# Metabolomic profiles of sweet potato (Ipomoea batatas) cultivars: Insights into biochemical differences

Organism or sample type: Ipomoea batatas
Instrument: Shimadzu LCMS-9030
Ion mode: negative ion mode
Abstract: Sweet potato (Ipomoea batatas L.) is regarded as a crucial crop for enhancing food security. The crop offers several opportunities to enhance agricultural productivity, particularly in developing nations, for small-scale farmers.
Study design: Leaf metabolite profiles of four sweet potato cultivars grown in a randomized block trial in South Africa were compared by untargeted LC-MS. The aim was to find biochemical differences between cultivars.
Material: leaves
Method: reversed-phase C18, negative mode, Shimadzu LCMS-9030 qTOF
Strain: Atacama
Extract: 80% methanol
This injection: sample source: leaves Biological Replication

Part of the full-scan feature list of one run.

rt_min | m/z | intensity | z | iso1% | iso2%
3.58 | 863.2267 | 1.2e3 | - | - | -
3.58 | 647.1817 | 1.2e3 | - | - | -
3.58 | 677.1414 | 3.6e3 | 1 | 43 | -
3.58 | 404.1506 | 2.5e3 | - | - | -
3.58 | 269.0818 | 1.8e3 | - | - | -
3.58 | 650.1525 | 1.8e3 | - | - | -
3.58 | 517.1545 | 1.3e3 | - | - | -
3.58 | 743.1823 | 1.1e3 | - | - | -
3.59 | 359.0774 | 1.6e3 | - | - | -
3.59 | 274.0725 | 1.1e3 | - | - | -
3.59 | 787.1766 | 1.8e3 | - | - | -
3.59 | 223.5301 | 1.8e3 | - | - | -
3.59 | 297.0981 | 1.5e3 | - | - | -
3.59 | 531.2743 | 1.4e3 | - | - | -
3.59 | 403.0674 | 1.2e3 | - | - | -
3.59 | 738.1683 | 1.1e3 | - | - | -
3.59 | 627.1039 | 1.1e3 | - | - | -
3.59 | 377.1253 | 1.1e3 | - | - | -
3.59 | 393.0390 | 2.0e3 | 1 | 28 | -
3.59 | 681.1131 | 1.3e3 | - | - | -
3.59 | 510.1340 | 1.0e3 | - | - | -
3.60 | 886.2147 | 3.5e3 | 1 | 90 | -
3.60 | 891.1993 | 2.6e3 | 1 | 55 | -
3.60 | 889.1864 | 2.4e3 | - | - | -
3.60 | 901.1734 | 1.9e3 | - | - | -
3.60 | 651.1579 | 1.5e3 | - | - | -
3.60 | 475.1460 | 1.4e3 | - | - | -
3.60 | 631.1350 | 1.3e3 | - | - | -
3.60 | 490.0956 | 1.3e3 | - | - | -
3.60 | 529.1050 | 1.2e3 | - | - | -
3.60 | 826.2190 | 1.2e3 | 1 | 82 | -
3.60 | 402.0644 | 1.2e3 | - | - | -
3.60 | 516.1352 | 1.1e3 | - | - | -
3.60 | 631.0782 | 2.0e3 | - | - | -
3.60 | 658.1439 | 1.4e3 | - | - | -
3.60 | 391.1409 | 1.3e3 | - | - | -
3.60 | 361.1504 | 1.2e3 | - | - | -
3.61 | 295.0501 | 2.4e3 | 1 | 19 | -
3.61 | 997.2680 | 2.1e3 | - | - | -
3.61 | 437.1465 | 1.9e3 | 1 | 44 | -
3.61 | 999.2769 | 1.3e3 | - | - | -
3.61 | 531.6627 | 1.2e3 | - | - | -
3.61 | 224.0277 | 1.2e3 | - | - | -
3.61 | 852.2112 | 1.2e3 | 1 | 83 | -
3.61 | 495.1231 | 1.1e3 | - | - | -
3.61 | 489.0924 | 3.1e3 | 2 | 47 | -
3.61 | 824.2076 | 2.0e3 | 1 | 79 | -
3.61 | 339.0515 | 1.8e3 | - | - | -
3.61 | 447.1517 | 1.4e3 | - | - | -
3.61 | 643.1218 | 1.4e3 | - | - | -
3.61 | 652.1760 | 1.1e3 | - | - | -
3.61 | 555.1125 | 1.9e3 | - | - | -
3.61 | 567.0948 | 1.5e3 | - | - | -
3.61 | 739.1658 | 1.2e3 | - | - | -
3.61 | 522.1316 | 1.1e3 | - | - | -
3.62 | 553.0979 | 3.6e3 | - | - | -
3.62 | 805.1312 | 3.0e3 | 1 | 41 | -
3.62 | 423.1354 | 2.8e3 | - | - | -
3.62 | 851.2084 | 2.0e3 | - | - | -
3.62 | 888.2291 | 1.4e3 | - | - | -
3.62 | 274.0108 | 1.3e3 | - | - | -
3.62 | 295.0829 | 1.2e3 | - | - | -
3.62 | 545.1414 | 3.2e3 | - | - | -
3.62 | 435.0950 | 2.8e3 | - | - | -
3.62 | 433.2086 | 2.1e3 | - | - | -
3.62 | 829.1882 | 1.9e3 | 1 | 53 | -
3.62 | 855.1651 | 1.8e3 | - | - | -
3.62 | 455.0991 | 1.7e3 | - | - | -
3.62 | 137.0241 | 1.4e3 | - | - | -
3.62 | 389.0889 | 3.1e3 | - | - | -
3.62 | 703.1541 | 2.9e3 | - | - | -
3.62 | 875.2213 | 1.5e3 | - | - | -
3.62 | 998.2722 | 1.4e3 | - | - | -
3.62 | 599.1040 | 1.3e3 | - | - | -
3.62 | 527.1044 | 1.3e3 | - | - | -
3.62 | 857.1781 | 1.2e3 | - | - | -
3.62 | 890.1901 | 1.1e3 | - | - | -
3.62 | 717.1425 | 1.1e3 | - | - | -
3.62 | 195.0300 | 1.1e3 | - | - | -
3.63 | 597.1279 | 2.6e3 | - | - | -
3.63 | 551.1778 | 2.6e3 | - | - | -
3.63 | 532.7953 | 1.3e3 | - | - | -
3.63 | 609.1441 | 1.7e3 | 1 | 60 | -
3.63 | 907.1958 | 1.5e3 | - | - | -
3.63 | 546.1423 | 1.4e3 | - | - | -
3.63 | 765.1883 | 1.3e3 | - | - | -
3.64 | 471.1082 | 2.1e3 | - | - | -
3.64 | 345.0988 | 1.7e3 | - | - | -
3.64 | 567.0927 | 1.5e3 | - | - | -
3.64 | 699.1599 | 1.4e3 | - | - | -
3.64 | 704.1572 | 1.4e3 | - | - | -
3.64 | 532.0352 | 1.2e3 | - | - | -
3.64 | 642.1196 | 1.2e3 | - | - | -
3.64 | 745.2369 | 2.9e3 | 1 | 35 | -
3.64 | 434.6062 | 2.2e3 | - | - | -
3.64 | 874.2176 | 2.2e3 | - | - | -
3.64 | 399.1302 | 1.6e3 | - | - | -
3.64 | 445.1264 | 1.1e3 | - | - | -
3.64 | 727.1185 | 2.1e3 | - | - | -
3.64 | 855.1737 | 1.2e3 | - | - | -
3.64 | 381.0832 | 1.2e3 | - | - | -
3.64 | 429.1411 | 1.1e3 | - | - | -
3.64 | 387.6487 | 1.1e3 | - | - | -
3.64 | 961.2263 | 1.1e3 | - | - | -
3.65 | 641.1164 | 3.1e3 | - | - | -
3.65 | 351.1298 | 1.6e3 | - | - | -
3.65 | 556.1286 | 1.3e3 | 2 | 51 | -
3.65 | 799.1758 | 1.2e3 | - | - | -
3.65 | 679.1691 | 1.2e3 | - | - | -
3.65 | 915.2188 | 1.1e3 | - | - | -
3.65 | 967.2395 | 3.6e3 | 1 | 53 | -
3.65 | 383.0994 | 3.3e3 | 1 | 29 | -
3.65 | 777.2625 | 2.4e3 | 1 | 49 | -
3.65 | 919.2597 | 2.2e3 | 1 | 49 | -
3.65 | 569.1236 | 2.0e3 | - | - | -
3.65 | 941.2705 | 1.9e3 | 1 | 57 | 66
3.65 | 741.2621 | 1.9e3 | 1 | 47 | -
3.65 | 557.0625 | 1.6e3 | - | - | -
3.65 | 577.1564 | 1.5e3 | - | - | -
3.65 | 774.1974 | 1.4e3 | - | - | -
3.65 | 907.2147 | 1.1e3 | - | - | -
3.65 | 959.2117 | 1.1e3 | - | - | -
3.65 | 417.1161 | 1.1e3 | - | - | -
3.65 | 639.1558 | 1.6e3 | 1 | 55 | -
3.65 | 471.0973 | 1.5e3 | - | - | -
3.65 | 543.1183 | 1.2e3 | - | - | -
3.65 | 621.1466 | 1.1e3 | - | - | -
3.66 | 487.0918 | 2.5e3 | - | - | -
3.66 | 387.6160 | 2.2e3 | - | - | -
3.66 | 411.1336 | 1.1e3 | - | - | -
3.66 | 773.1972 | 3.5e3 | - | - | -
3.66 | 556.1329 | 1.4e3 | 2 | 48 | -
3.66 | 947.2446 | 1.3e3 | - | - | -
3.67 | 469.1460 | 2.8e3 | - | - | -
3.67 | 767.2402 | 1.5e3 | - | - | -
3.67 | 757.1823 | 1.3e3 | - | - | -
3.67 | 569.6253 | 1.1e3 | - | - | -
3.67 | 759.2664 | 3.2e3 | 1 | 42 | -
3.67 | 571.0782 | 1.9e3 | - | - | -
3.67 | 865.1883 | 1.5e3 | - | - | -
3.67 | 531.2801 | 1.2e3 | - | - | -
3.67 | 871.2208 | 2.9e3 | - | - | -
3.67 | 425.1131 | 2.4e3 | 1 | 24 | -
3.67 | 471.1514 | 2.2e3 | 1 | 27 | -
3.67 | 601.1413 | 2.0e3 | - | - | -
3.67 | 531.0719 | 1.5e3 | - | - | -
3.67 | 761.1952 | 1.5e3 | - | - | -
3.67 | 855.1941 | 1.3e3 | - | - | -
3.67 | 343.0894 | 1.2e3 | - | - | -
3.67 | 507.1160 | 1.2e3 | - | - | -
3.67 | 807.1838 | 1.2e3 | - | - | -
3.67 | 505.1006 | 1.1e3 | - | - | -
3.68 | 473.1307 | 4.2e3 | 1 | 26 | -
3.68 | 755.2791 | 2.9e3 | 1 | 39 | -
3.68 | 787.1775 | 1.7e3 | - | - | -
3.68 | 952.2446 | 1.4e3 | - | - | -
3.68 | 551.1415 | 1.4e3 | - | - | -
3.68 | 925.1703 | 1.3e3 | - | - | -
3.68 | 630.0950 | 1.2e3 | - | - | -
3.68 | 965.2586 | 2.7e3 | 1 | 51 | -
3.68 | 725.1733 | 2.7e3 | 1 | 50 | -
3.68 | 638.2472 | 1.5e3 | - | - | -
3.68 | 379.0675 | 1.4e3 | - | - | -
3.68 | 532.6321 | 1.4e3 | - | - | -
3.68 | 937.2262 | 1.6e3 | 1 | 61 | -
3.68 | 903.2191 | 1.4e3 | - | - | -
3.68 | 577.1216 | 1.4e3 | - | - | -
3.69 | 899.2264 | 4.1e3 | 1 | 50 | -
3.69 | 307.0783 | 4.1e3 | - | - | -
3.69 | 897.2100 | 2.9e3 | 1 | 54 | -
3.69 | 933.2318 | 2.2e3 | 1 | 49 | -
3.69 | 901.2380 | 2.0e3 | - | - | -
3.69 | 555.1203 | 2.0e3 | - | - | -
3.69 | 676.1470 | 1.9e3 | - | - | -
3.69 | 835.2129 | 1.9e3 | - | - | -
3.69 | 622.1549 | 1.9e3 | - | - | -
3.69 | 523.1202 | 1.6e3 | - | - | -
3.69 | 303.0913 | 1.5e3 | - | - | -
3.69 | 733.1652 | 1.4e3 | - | - | -
3.69 | 803.1845 | 1.1e3 | - | - | -
3.69 | 591.1366 | 1.1e3 | - | - | -
3.69 | 629.0859 | 3.2e3 | - | - | -
3.69 | 739.1890 | 2.1e3 | 1 | 44 | -
3.69 | 817.1810 | 1.8e3 | - | - | -
3.69 | 857.1969 | 1.5e3 | - | - | -
3.69 | 735.2170 | 1.2e3 | - | - | -
3.70 | 206.0823 | 2.5e3 | - | - | -
3.70 | 866.2051 | 1.5e3 | - | - | -
3.70 | 353.0519 | 1.5e3 | - | - | -
3.70 | 719.1473 | 1.1e3 | - | - | -
3.70 | 841.2072 | 3.6e3 | 1 | 51 | 35
3.70 | 997.2481 | 3.1e3 | - | - | -
3.70 | 626.8755 | 2.2e3 | - | - | -
3.70 | 623.1624 | 2.1e3 | - | - | -
3.70 | 536.1060 | 1.8e3 | - | - | -
3.70 | 727.2470 | 1.3e3 | - | - | -
3.70 | 626.0921 | 1.1e3 | - | - | -
3.70 | 514.1361 | 2.5e3 | - | - | -
3.70 | 876.2229 | 2.4e3 | - | - | -
3.70 | 999.2233 | 2.3e3 | - | - | -
